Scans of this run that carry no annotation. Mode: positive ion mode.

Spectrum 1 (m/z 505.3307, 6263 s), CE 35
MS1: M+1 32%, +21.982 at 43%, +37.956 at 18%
Peak m/z	Rel. Int.
209.0102	20
249.1683	16
277.2627	14
281.2101	18
284.9739	14
295.2491	17
296.3450	16
297.2288	18
310.1869	17
335.2269	28
375.1283	16
419.2693	40
433.2048	16
447.4759	46
449.3295	41
453.0362	16
471.4994	28
489.4061	100

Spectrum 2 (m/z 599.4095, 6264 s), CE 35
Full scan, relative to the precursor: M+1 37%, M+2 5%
Peak m/z	Rel. Int.
207.0390	5
209.0374	8
221.1913	30
223.1551	6
247.2748	5
281.1826	6
299.1652	9
364.3367	5
377.2281	9
391.3364	12
413.2609	5
419.2526	8
431.3187	6
441.3117	9
507.3243	100
543.3690	6
563.4411	12
581.3607	67

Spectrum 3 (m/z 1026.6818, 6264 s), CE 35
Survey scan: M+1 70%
Peak m/z	Rel. Int.
513.7251	42
541.2250	11
546.4207	28
805.3398	38
810.5927	28
813.1932	33
896.8066	44
968.1116	82
999.1014	55
1007.6196	16
1008.7188	100

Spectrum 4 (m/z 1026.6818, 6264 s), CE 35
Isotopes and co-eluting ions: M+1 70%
Peak m/z	Rel. Int.
507.1678	22
553.3337	38
573.6057	35
681.5801	31
746.7672	32
767.6147	34
784.0996	28
795.9417	78
864.4543	34
883.1930	31
890.0707	27
895.2373	25
897.2809	34
898.7888	24
940.0967	47
951.3729	40
968.0387	100
1009.1940	48

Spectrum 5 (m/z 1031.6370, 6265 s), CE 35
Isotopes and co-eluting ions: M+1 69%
Peak m/z	Rel. Int.
339.1650	46
455.1479	34
495.1285	44
593.2803	36
617.5262	36
675.2921	44
681.2687	82
754.3846	46
777.4534	100
799.8044	41
802.0050	44
821.5664	36
879.5695	37
932.3782	73
959.5446	49
987.7505	48
1003.6890	38
1015.6267	85

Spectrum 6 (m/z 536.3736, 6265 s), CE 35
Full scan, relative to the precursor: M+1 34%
Peak m/z	Rel. Int.
281.3002	100
282.3184	21
321.2243	15
333.1074	13
365.2594	21
403.3706	15
423.2841	16
434.4506	19
437.3662	16
449.3135	29
463.1497	27
465.4957	14
477.1906	73
478.7126	15
479.4716	30
493.3792	15
505.6817	17
519.3033	68

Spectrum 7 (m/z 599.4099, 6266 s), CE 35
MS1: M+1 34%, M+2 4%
Peak m/z	Rel. Int.
207.1539	5
209.1543	5
221.1144	24
223.1221	5
233.1976	5
237.1400	5
281.2899	6
299.2094	5
377.2378	9
391.2430	12
419.4183	5
431.3535	5
441.3646	8
489.4663	6
493.3461	5
507.3198	100
563.3398	12
581.3986	57

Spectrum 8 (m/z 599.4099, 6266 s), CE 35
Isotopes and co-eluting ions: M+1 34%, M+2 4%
Peak m/z	Rel. Int.
208.1498	4
209.2147	5
220.9908	15
222.2171	7
352.3590	5
365.3226	6
392.4255	5
420.3071	6
441.4664	4
442.3600	5
490.2444	5
507.3217	16
508.4311	63
526.4318	5
542.4813	6
544.4424	7
564.4656	17
582.3845	100

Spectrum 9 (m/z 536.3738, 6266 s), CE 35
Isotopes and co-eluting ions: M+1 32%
Peak m/z	Rel. Int.
235.0514	16
275.0933	26
279.1923	25
299.3589	28
309.2711	19
365.3055	71
379.2824	25
405.4653	25
409.3269	16
423.2978	44
435.2192	26
463.3228	47
477.2730	84
479.4019	87
491.1810	17
493.3686	16
505.8614	19
519.3379	100

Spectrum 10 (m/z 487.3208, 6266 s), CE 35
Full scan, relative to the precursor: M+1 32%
Peak m/z	Rel. Int.
149.1073	32
189.1838	15
217.1245	28
269.1736	16
281.3002	58
283.2629	15
293.2658	32
295.2508	14
307.2427	53
323.1249	44
363.3432	16
387.2616	31
389.2993	80
403.3059	63
405.4428	19
413.1783	19
431.3303	50
469.3747	100

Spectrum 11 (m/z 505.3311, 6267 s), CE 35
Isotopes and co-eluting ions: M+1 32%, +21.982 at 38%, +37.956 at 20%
Peak m/z	Rel. Int.
227.1987	16
256.1725	17
277.2324	17
283.1908	18
335.0970	9
339.2216	14
357.2723	14
373.9148	10
403.3327	21
407.1638	21
415.3955	9
419.1221	22
433.1870	12
445.4948	25
446.8274	20
447.5342	22
449.3754	65
489.3429	100

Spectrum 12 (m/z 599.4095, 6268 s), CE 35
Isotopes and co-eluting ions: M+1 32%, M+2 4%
Peak m/z	Rel. Int.
221.1426	17
222.2250	12
352.1729	10
365.3203	6
377.3260	6
378.2955	9
391.2818	6
392.3655	7
420.2822	5
442.3926	7
490.3153	5
507.3769	21
508.3845	86
520.4048	5
544.2905	5
564.4260	18
581.6441	13
582.4175	100

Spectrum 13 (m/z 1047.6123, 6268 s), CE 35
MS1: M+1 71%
Peak m/z	Rel. Int.
550.9760	12
707.4967	10
711.1076	9
731.4772	21
751.0610	9
815.7596	16
855.7793	8
872.7657	9
933.7231	10
939.3906	22
946.0194	10
985.3752	16
987.7576	8
989.7118	100
1003.3635	21
1016.1963	7
1030.2968	11

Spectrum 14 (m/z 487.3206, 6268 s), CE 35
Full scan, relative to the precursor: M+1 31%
Peak m/z	Rel. Int.
149.1034	36
215.1786	12
217.1552	20
265.1807	12
269.1990	18
281.1921	56
283.2253	18
293.1438	29
295.1608	12
307.0773	39
323.2686	44
325.1960	15
337.2236	12
387.2686	23
389.2336	61
403.3232	75
431.2445	40
469.4267	100

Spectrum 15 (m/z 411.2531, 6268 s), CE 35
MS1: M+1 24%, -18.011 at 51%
Peak m/z	Rel. Int.
189.0644	100
220.1656	4
229.1366	8
235.0296	13
256.9059	6
270.7726	16
275.3094	5
297.2839	4
309.3114	4
311.1541	50
327.2014	5
343.0936	4
349.2966	4
351.0605	7
365.1164	6
374.8093	18
382.1779	10
393.3168	74

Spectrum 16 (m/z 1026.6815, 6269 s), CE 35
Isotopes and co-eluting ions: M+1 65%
Peak m/z	Rel. Int.
447.0113	14
482.5380	19
687.7010	14
703.2445	24
704.4929	22
756.7053	22
757.5090	10
813.6261	19
908.5107	100
925.8506	8
938.7628	21
952.8370	42
954.8218	10
963.8723	26
965.6660	17
1010.9187	24
1011.8005	34

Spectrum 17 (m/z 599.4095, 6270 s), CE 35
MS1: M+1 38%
Peak m/z	Rel. Int.
208.1354	11
291.3224	6
293.2559	8
369.2888	6
379.3170	9
393.3851	7
443.1351	15
453.2773	7
466.3779	6
469.2786	10
481.4173	6
485.4931	5
509.3135	10
527.4825	7
543.4454	12
545.2134	13
565.4194	13
583.4759	100

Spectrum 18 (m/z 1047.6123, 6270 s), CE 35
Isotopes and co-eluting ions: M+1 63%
Peak m/z	Rel. Int.
311.0178	12
451.4252	16
543.4129	16
647.4413	20
713.5309	29
759.6616	16
782.0034	44
803.7511	20
807.8622	89
889.7365	18
917.6460	29
1005.8059	33
1013.3710	10
1029.7744	100

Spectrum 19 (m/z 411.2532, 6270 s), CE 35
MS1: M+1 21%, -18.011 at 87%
Peak m/z	Rel. Int.
151.0923	6
189.0926	100
214.2277	31
221.0601	8
229.2282	16
235.0686	27
251.0922	6
259.1532	11
269.0475	11
297.0839	15
311.1849	74
312.8957	22
335.2601	5
349.3134	6
369.3280	9
375.2497	44
379.4354	6
393.1637	67

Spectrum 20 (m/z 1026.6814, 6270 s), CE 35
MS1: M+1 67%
Peak m/z	Rel. Int.
327.7332	44
384.3442	39
595.6339	39
656.2935	46
684.4610	61
709.6198	100
776.6899	72
814.6437	95
818.5215	70
837.4135	72
876.6323	84
909.9797	67
969.6028	36
970.8733	88
972.4382	51
984.9890	62
987.2128	36
1010.7947	38

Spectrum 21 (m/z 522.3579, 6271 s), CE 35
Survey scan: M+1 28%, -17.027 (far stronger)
Peak m/z	Rel. Int.
213.2513	12
268.3274	19
294.2714	14
296.3646	17
298.2947	30
309.3634	33
350.1486	13
366.1197	14
375.3953	14
386.3383	12
404.3150	17
422.2304	19
448.3177	27
461.8090	16
462.4884	15
464.5458	20
486.7263	12
504.3102	100

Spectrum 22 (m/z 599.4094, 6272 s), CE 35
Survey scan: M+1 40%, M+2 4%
Peak m/z	Rel. Int.
223.0281	11
261.2415	7
317.3811	8
379.2855	7
401.1954	7
417.3325	10
434.1384	8
443.3940	10
465.5396	7
481.4485	9
499.5333	6
508.4741	8
509.4885	18
513.2856	10
541.5551	10
543.3277	18
565.4595	10
583.4301	100

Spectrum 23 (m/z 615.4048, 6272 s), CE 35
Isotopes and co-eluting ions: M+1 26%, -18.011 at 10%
Peak m/z	Rel. Int.
215.1180	8
221.1124	11
223.0770	8
247.1172	8
286.3085	20
297.2183	8
311.2800	8
359.3512	8
377.3763	10
389.3528	9
407.1566	9
417.2723	8
487.4540	7
523.3741	62
527.4622	10
555.4066	17
557.4234	19
597.3948	100

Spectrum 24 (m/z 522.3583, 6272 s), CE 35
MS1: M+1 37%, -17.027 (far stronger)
Peak m/z	Rel. Int.
248.1698	8
272.1536	10
297.3312	35
298.2666	15
306.0488	8
309.1629	11
321.1081	8
324.3404	12
341.3749	8
376.1642	9
435.3055	13
446.2831	18
448.4291	22
462.3289	47
464.2049	48
478.5583	8
504.4245	100
505.3491	12

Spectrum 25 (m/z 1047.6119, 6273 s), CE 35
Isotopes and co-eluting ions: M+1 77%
Peak m/z	Rel. Int.
400.4322	30
553.4769	30
582.5049	38
622.3538	33
713.3528	63
778.6201	28
787.4972	39
795.8477	32
816.7059	29
850.4420	59
858.5247	32
876.4989	29
906.0592	33
906.7175	36
914.8533	52
974.5154	100
990.7424	45
1017.5552	33

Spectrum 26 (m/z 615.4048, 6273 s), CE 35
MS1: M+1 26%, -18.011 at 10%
Peak m/z	Rel. Int.
246.2368	8
286.1732	10
287.3422	9
323.2855	7
361.3698	8
391.1708	9
469.3936	12
525.4255	11
529.5861	14
541.2343	7
555.5840	14
557.6425	18
558.8297	12
559.5026	61
571.6146	7
580.9437	11
585.3447	11
599.4611	100

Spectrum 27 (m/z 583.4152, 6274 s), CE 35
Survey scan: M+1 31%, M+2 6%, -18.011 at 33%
Peak m/z	Rel. Int.
209.2484	8
221.1112	20
223.0986	8
302.2282	7
328.9705	8
336.7443	8
371.2800	11
375.4585	11
376.2680	10
398.0763	11
491.3431	7
492.2968	35
510.3700	26
524.3974	9
548.4907	8
565.4131	27
566.4506	100
567.3734	47

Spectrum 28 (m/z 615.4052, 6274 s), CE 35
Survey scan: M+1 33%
Peak m/z	Rel. Int.
233.2542	19
273.2526	17
286.1959	45
288.9958	14
391.4360	13
411.6805	13
417.4949	21
429.3751	23
501.4876	24
511.5146	17
529.4474	42
537.6747	22
555.3703	18
557.3297	55
559.5937	97
581.3391	30
589.3623	20
599.5329	100

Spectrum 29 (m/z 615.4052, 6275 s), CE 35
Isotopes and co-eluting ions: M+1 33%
Peak m/z	Rel. Int.
194.1951	15
196.1590	19
221.2034	15
223.1284	14
286.1401	19
291.0846	10
342.0746	16
364.2073	15
390.3821	14
391.2650	10
482.4448	15
498.2933	13
524.2352	26
526.6075	15
542.0683	11
558.6369	21
570.7502	17
598.3208	100

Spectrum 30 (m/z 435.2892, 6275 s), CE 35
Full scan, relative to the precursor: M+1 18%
Peak m/z	Rel. Int.
156.8341	6
224.8710	20
251.2667	4
293.1428	6
296.7224	4
309.2872	10
312.1171	5
317.2096	10
340.3751	5
347.3045	30
351.4273	5
373.2867	10
392.2725	16
405.1002	11
416.2909	24
417.2716	100
420.0747	18
421.2131	7

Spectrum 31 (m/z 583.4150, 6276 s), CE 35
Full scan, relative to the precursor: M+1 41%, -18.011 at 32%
Peak m/z	Rel. Int.
203.1738	7
221.2090	9
235.0726	7
265.2035	7
289.1480	8
317.0179	6
371.2756	14
375.4262	9
376.3823	11
491.4637	13
492.3471	24
510.0926	7
524.2515	8
535.1411	12
548.3140	6
565.3699	32
566.4258	100
567.2106	45

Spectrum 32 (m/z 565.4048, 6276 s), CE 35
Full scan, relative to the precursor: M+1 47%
Peak m/z	Rel. Int.
271.0675	100
277.2267	14
299.2949	13
309.3559	12
311.2757	19
337.3541	15
385.3293	17
395.2723	14
407.2659	14
433.1151	90
451.1584	12
473.3547	11
477.3849	16
491.3652	16
505.3425	31
507.4429	45
546.8799	20
547.5332	56

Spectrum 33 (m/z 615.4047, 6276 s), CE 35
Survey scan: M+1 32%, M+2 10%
Peak m/z	Rel. Int.
224.1337	13
238.1676	11
256.1116	11
287.1281	14
304.3397	9
370.4091	12
379.4595	14
388.3082	10
408.3593	16
524.4536	35
554.5413	9
557.3171	11
558.3187	35
570.0687	18
574.1815	13
580.8008	11
598.2577	100
598.9326	23

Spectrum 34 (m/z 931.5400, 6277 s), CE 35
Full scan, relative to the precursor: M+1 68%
Peak m/z	Rel. Int.
491.3553	5
519.2460	2
653.3127	100
654.4006	5
681.3727	44
682.3643	2
769.4957	9

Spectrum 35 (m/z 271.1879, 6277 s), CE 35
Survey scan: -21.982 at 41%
Peak m/z	Rel. Int.
122.8702	25
137.1479	9
143.0531	13
145.1494	17
151.1075	23
157.1967	7
185.2336	9
193.0759	7
201.1731	11
203.0862	14
215.1744	50
225.1077	18
227.0936	12
229.0953	55
235.0282	18
243.2016	43
256.3160	100
257.1192	16

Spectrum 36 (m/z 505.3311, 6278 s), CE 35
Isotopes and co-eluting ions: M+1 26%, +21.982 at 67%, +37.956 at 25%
Peak m/z	Rel. Int.
269.2395	18
299.2123	13
333.1652	12
345.3752	12
361.1766	9
373.3137	16
391.2669	15
401.2281	12
405.2984	26
415.4204	11
417.1465	38
431.3117	30
445.3520	54
447.3639	63
459.5209	10
469.3511	11
487.4046	100
488.2802	12

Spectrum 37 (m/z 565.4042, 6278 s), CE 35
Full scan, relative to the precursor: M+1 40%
Peak m/z	Rel. Int.
221.1641	10
261.2073	15
271.0533	100
301.1380	11
385.3826	15
402.9303	10
433.1208	87
449.3076	12
459.2623	12
473.3552	22
477.2570	18
491.3799	16
505.4531	32
506.2977	14
507.3503	54
509.4113	24
521.4601	10
547.3015	70

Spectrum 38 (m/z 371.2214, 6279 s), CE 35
Peak m/z	Rel. Int.
175.2162	11
185.2023	8
191.0555	12
203.0389	11
223.1111	7
253.1335	11
255.0675	11
259.1662	10
294.2994	6
313.2442	7
324.2053	10
327.2575	9
328.2999	7
335.1777	21
352.2504	22
353.2432	100
355.1399	14
356.2726	20

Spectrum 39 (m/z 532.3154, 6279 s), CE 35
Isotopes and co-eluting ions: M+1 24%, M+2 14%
Peak m/z	Rel. Int.
162.9656	46
207.0420	100
219.0512	7
220.8948	10
251.1097	43
263.0674	29
294.7338	20
309.1930	5
383.1165	5
396.3157	7
404.3945	7
424.4202	16
425.1038	30
444.3058	10
473.4651	12
503.8790	6
513.3864	21
514.5388	24

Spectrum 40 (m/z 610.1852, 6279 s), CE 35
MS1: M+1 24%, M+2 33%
Peak m/z	Rel. Int.
221.2731	8
267.0587	11
282.1678	9
307.1910	7
339.2776	6
355.0237	70
477.4749	6
478.4531	6
506.4105	6
534.1320	8
549.6312	44
550.3173	100
551.3995	31
552.2841	7
554.2016	6
577.0675	14
591.5883	8
592.3332	13

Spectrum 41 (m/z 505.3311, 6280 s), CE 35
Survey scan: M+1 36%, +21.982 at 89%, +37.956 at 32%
Peak m/z	Rel. Int.
271.2189	14
283.1574	11
345.3378	21
347.3547	14
354.2152	9
357.1508	17
387.3867	9
391.3683	10
403.3535	15
405.3414	36
417.3174	29
431.0492	24
431.6693	11
445.4098	48
447.3739	70
459.3807	9
469.3406	14
487.4064	100

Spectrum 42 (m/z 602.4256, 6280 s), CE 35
Peak m/z	Rel. Int.
276.2841	6
283.9816	7
289.2631	12
295.1502	12
309.2206	9
311.2800	6
394.9318	7
464.2085	7
488.2925	13
498.3692	10
542.3214	30
543.9550	24
544.5755	43
558.2913	13
559.3203	10
571.1833	10
572.4284	13
584.4875	100

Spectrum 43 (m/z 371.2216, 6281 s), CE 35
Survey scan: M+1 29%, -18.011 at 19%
Peak m/z	Rel. Int.
137.0865	10
181.1254	11
187.2320	26
195.1676	16
197.1778	18
206.8803	17
212.0697	10
221.2426	36
227.0186	12
275.2433	10
283.3466	12
313.3442	37
314.1084	15
325.1087	23
335.1485	12
343.0911	22
353.3159	100
355.0678	14

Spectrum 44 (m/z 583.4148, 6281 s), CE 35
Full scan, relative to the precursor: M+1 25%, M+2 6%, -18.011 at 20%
Peak m/z	Rel. Int.
329.0834	10
335.2648	11
337.3356	18
351.0969	9
355.2836	11
371.3419	12
437.3533	12
492.3467	11
493.3739	42
497.2536	12
511.4645	23
525.2991	11
527.4598	13
539.5727	14
549.4835	13
566.7542	46
567.4290	100
568.2623	54

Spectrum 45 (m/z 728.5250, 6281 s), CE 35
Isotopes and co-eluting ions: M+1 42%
Peak m/z	Rel. Int.
229.1755	22
236.7705	16
250.1143	14
358.7957	17
467.3845	36
498.1134	27
508.4111	15
563.3701	18
567.9373	16
599.4990	15
652.1660	16
669.5688	46
670.5938	31
682.6734	19
684.2045	22
709.7983	100
710.6342	40
711.4820	16

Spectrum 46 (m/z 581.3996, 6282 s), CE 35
Peak m/z	Rel. Int.
167.1135	14
209.0767	11
221.0937	12
253.0294	7
261.1132	7
263.2720	8
375.3619	13
395.3486	8
403.2158	7
411.3490	9
450.7960	7
491.4479	29
509.2461	13
523.3721	14
525.3687	13
527.3883	8
547.3954	12
565.3879	100

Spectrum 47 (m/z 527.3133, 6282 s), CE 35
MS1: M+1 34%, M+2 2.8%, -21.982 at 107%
Peak m/z	Rel. Int.
393.1818	100

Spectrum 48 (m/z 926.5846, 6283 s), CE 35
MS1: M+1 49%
Peak m/z	Rel. Int.
404.8453	21
588.8365	35
618.7256	47
642.6533	25
792.4630	34
796.2559	21
804.4487	34
806.7211	29
826.7365	27
838.8107	67
851.7637	27
865.2115	31
866.8348	21
868.7820	78
880.7537	32
890.5232	24
891.7789	35
908.9995	100

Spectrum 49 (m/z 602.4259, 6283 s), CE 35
Peak m/z	Rel. Int.
222.2343	17
312.2275	16
366.0184	14
375.3575	17
397.0759	19
427.3059	16
443.4041	16
444.5066	31
472.1519	14
474.2808	18
484.5663	25
514.5805	24
539.3433	17
542.4843	38
544.6154	100
548.2997	16
566.3547	16
584.5906	83

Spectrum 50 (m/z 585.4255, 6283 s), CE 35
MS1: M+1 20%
Peak m/z	Rel. Int.
252.9044	8
263.2399	6
323.1415	6
337.3352	6
338.8906	13
347.3940	6
409.3447	8
447.3268	8
453.2844	6
493.0971	18
493.7131	11
497.2977	18
501.3221	6
511.3986	15
525.2273	12
549.5399	7
567.3597	100
568.2995	34

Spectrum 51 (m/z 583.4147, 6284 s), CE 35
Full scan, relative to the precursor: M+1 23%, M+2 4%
Peak m/z	Rel. Int.
167.0432	19
209.1320	14
265.2704	10
383.4203	10
393.1970	15
401.3281	10
411.2607	13
425.3467	15
443.4307	11
451.2480	14
491.3292	26
509.2719	13
523.2798	29
525.3246	12
537.1472	10
547.6658	12
551.4272	13
565.3563	100

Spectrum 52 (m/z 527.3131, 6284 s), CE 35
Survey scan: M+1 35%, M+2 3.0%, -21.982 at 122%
Peak m/z	Rel. Int.
393.2247	100

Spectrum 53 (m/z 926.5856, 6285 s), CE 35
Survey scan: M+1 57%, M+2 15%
Peak m/z	Rel. Int.
309.2102	26
430.2736	14
478.2972	29
520.1686	19
611.8828	19
642.8212	15
655.4976	21
664.6562	10
670.3019	32
670.9756	11
671.9530	28
737.3892	17
741.9282	15
838.4272	18
866.6118	33
868.7512	100
896.6425	13
908.7255	99

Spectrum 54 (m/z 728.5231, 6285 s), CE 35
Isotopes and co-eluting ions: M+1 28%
Peak m/z	Rel. Int.
340.0613	29
364.1101	26
467.2966	59
596.4775	30
599.5336	54
640.4314	58
654.2927	44
657.5212	29
668.0460	42
669.5308	100
679.4940	27
684.1027	46
685.0995	35
692.9581	35
693.5754	27
709.7548	86
710.7967	96
711.6364	37

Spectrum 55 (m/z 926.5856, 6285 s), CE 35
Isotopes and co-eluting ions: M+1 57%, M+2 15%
Peak m/z	Rel. Int.
529.4092	34
642.6465	19
681.5825	39
709.6029	28
713.9742	36
743.6088	40
781.8632	18
793.0762	22
811.5557	36
813.7903	57
824.0181	51
839.7530	18
851.7505	23
865.3206	45
868.1866	26
882.4119	21
909.5195	100
910.5504	79

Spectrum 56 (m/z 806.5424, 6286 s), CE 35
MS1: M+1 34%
Peak m/z	Rel. Int.
532.3370	20
533.8599	19
618.5340	21
633.8431	40
690.2979	53
699.5170	21
704.4784	27
712.7608	23
718.4173	52
740.1859	29
743.6554	46
745.5880	22
746.6615	100
748.5543	43
757.5600	21
760.3715	19
774.1674	29
788.5643	30

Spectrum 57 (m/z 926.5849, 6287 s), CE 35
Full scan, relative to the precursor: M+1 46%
Peak m/z	Rel. Int.
499.6068	17
625.5377	17
645.2427	17
681.4317	19
739.8201	14
793.3577	30
799.8068	60
809.4285	41
813.9608	23
838.8186	26
840.0760	45
851.9471	17
855.6154	15
866.2411	19
868.2167	100
869.5930	90
909.6671	80
912.5346	34

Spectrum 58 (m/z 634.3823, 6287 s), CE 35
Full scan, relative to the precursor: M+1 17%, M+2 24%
Peak m/z	Rel. Int.
249.0167	18
328.1099	21
362.9833	72
418.7255	22
458.4413	19
460.5652	23
462.2599	24
517.8696	17
531.6818	22
545.5588	18
546.3481	25
573.8148	29
574.9496	26
576.4487	76
592.8200	21
602.4777	31
615.5279	27
616.4914	100

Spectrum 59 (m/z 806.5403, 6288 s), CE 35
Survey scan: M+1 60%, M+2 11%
Peak m/z	Rel. Int.
460.5016	21
476.4106	33
497.6769	25
574.4042	21
618.4915	33
642.4442	21
650.5876	26
704.2811	44
716.5510	35
718.7754	21
720.4714	33
730.4672	23
732.5863	34
744.5974	22
746.3743	100
748.5974	31
787.6803	36
788.5956	71

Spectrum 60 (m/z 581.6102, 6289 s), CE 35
Peak m/z	Rel. Int.
307.2146	17
323.1076	25
351.4114	16
363.2133	19
393.4645	22
407.4272	19
409.3300	28
413.3838	17
417.0146	27
467.2152	19
477.3881	20
493.2158	20
507.2741	27
521.2701	60
523.2135	27
537.2676	57
563.3629	100
564.5745	18

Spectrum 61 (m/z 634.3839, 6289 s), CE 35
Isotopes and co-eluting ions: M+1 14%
Peak m/z	Rel. Int.
248.9877	22
272.1449	10
317.7781	10
382.3636	10
441.1357	14
450.1915	10
477.5215	11
529.5421	12
546.6119	15
567.3672	11
573.4568	21
574.5483	33
575.6044	21
576.6532	26
578.2043	18
588.2839	9
615.4310	59
616.4349	100

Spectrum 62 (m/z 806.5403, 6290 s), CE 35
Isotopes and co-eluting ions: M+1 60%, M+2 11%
Peak m/z	Rel. Int.
489.5200	31
545.4647	31
561.3817	30
562.6733	35
593.3323	34
595.0268	28
619.4794	45
635.6334	34
643.4868	28
703.5527	47
705.4938	32
717.6378	33
733.4398	43
747.5923	100
749.3474	70
761.6715	40
775.3847	28
789.6133	88

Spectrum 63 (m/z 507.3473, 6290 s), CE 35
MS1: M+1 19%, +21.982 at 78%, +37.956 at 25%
Peak m/z	Rel. Int.
269.1161	22
271.0521	18
287.1746	10
296.3127	9
335.2798	9
341.1835	15
349.3182	14
375.4558	9
389.3445	16
391.4117	13
419.2267	36
433.3021	14
445.3448	9
447.3955	67
449.2795	54
461.2690	10
471.2193	12
489.2669	100

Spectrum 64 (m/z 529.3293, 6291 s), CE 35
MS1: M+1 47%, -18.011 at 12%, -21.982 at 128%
Peak m/z	Rel. Int.
393.1674	100
394.4089	7
395.2432	43

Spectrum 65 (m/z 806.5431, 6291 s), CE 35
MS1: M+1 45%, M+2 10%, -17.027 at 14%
Peak m/z	Rel. Int.
307.2568	19
511.3252	19
519.4532	24
521.0748	22
551.3055	19
619.6542	21
677.4283	19
689.5880	24
705.5098	18
707.3718	22
719.6209	19
733.5090	29
747.4626	100
749.4974	24
758.0471	22
773.2588	21
789.4022	99
806.5425	22

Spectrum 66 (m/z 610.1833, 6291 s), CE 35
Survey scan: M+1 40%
Peak m/z	Rel. Int.
221.1057	12
267.1005	14
275.2883	77
276.2689	16
281.1294	14
296.2951	22
354.9327	78
451.4548	13
493.9808	11
535.3854	15
547.5723	12
548.7388	12
550.1232	100
551.2092	19
552.3563	15
563.5688	12
591.4457	31
592.5839	31

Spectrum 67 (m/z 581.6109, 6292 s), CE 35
Peak m/z	Rel. Int.
279.2357	18
337.1809	16
345.2251	16
351.2618	19
393.2446	17
409.4369	27
421.2295	16
437.3713	17
449.4579	19
465.2534	20
493.3067	28
507.3541	31
521.2770	66
523.2903	24
535.1909	18
537.2075	21
563.3629	100
564.3781	21

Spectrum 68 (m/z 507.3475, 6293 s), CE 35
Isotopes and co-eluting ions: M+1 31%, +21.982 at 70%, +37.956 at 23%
Peak m/z	Rel. Int.
269.2317	12
271.1590	10
305.2901	9
319.1584	11
323.0568	10
373.0038	11
377.2399	10
389.2536	11
391.4614	14
405.4049	14
419.2881	29
433.3228	18
445.4746	18
447.4367	64
449.3407	39
461.3614	14
463.3087	9
489.3409	100

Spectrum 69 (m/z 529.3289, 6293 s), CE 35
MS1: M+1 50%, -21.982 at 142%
Peak m/z	Rel. Int.
393.2246	100
394.3895	6
395.2698	47

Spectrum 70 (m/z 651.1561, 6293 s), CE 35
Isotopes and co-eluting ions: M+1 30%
Peak m/z	Rel. Int.
271.0686	100
433.2180	5
475.1430	7
519.0408	70
565.1753	8
587.1612	2
590.5552	7
591.3826	4
592.3481	2
593.4189	6
594.3155	6
606.4550	3
619.4228	2
632.5297	8
633.5035	5

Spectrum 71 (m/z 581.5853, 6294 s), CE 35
Peak m/z	Rel. Int.
319.0896	26
373.1373	41
391.2795	28
407.3557	36
409.4443	38
413.1975	26
416.8807	30
423.3171	35
461.0411	28
465.3826	28
489.4906	25
493.2394	61
507.3035	50
521.2481	85
523.0590	100
535.4606	45
536.9692	40
563.3895	94

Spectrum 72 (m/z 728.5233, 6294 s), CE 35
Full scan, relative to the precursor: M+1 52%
Peak m/z	Rel. Int.
479.3101	16
515.5238	14
599.3437	17
613.1639	12
615.3388	17
627.5529	14
640.5430	13
641.5771	28
653.3463	16
655.2671	16
667.5420	24
668.6919	12
669.6494	30
671.6909	53
685.5353	20
710.5792	23
711.4565	100
712.1783	19

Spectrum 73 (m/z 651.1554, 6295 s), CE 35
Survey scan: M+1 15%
Peak m/z	Rel. Int.
271.0328	100
313.1410	2
433.0900	6
475.1317	5
519.0013	67
535.0150	3
565.1296	5
590.5128	6
591.5936	2
592.5389	2
593.5457	4
594.4485	2
606.1652	3
607.4229	2
619.4722	3
632.4742	4
633.3480	7

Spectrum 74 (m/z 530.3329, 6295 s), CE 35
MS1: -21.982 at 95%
Peak m/z	Rel. Int.
393.1782	56
394.2181	100
395.2748	30
396.2507	51
512.6584	2

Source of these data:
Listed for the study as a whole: Petroselinum crispum, blank sample
Instrument: LTQ-FT (Thermo Fisher Scientific)
Sample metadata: tissue: shoot; organism: Petroselinum crispum; treatment: greenhouse grown, 15N labeled; cultivar: Paramount
Data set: LC-MS analysis of parsley
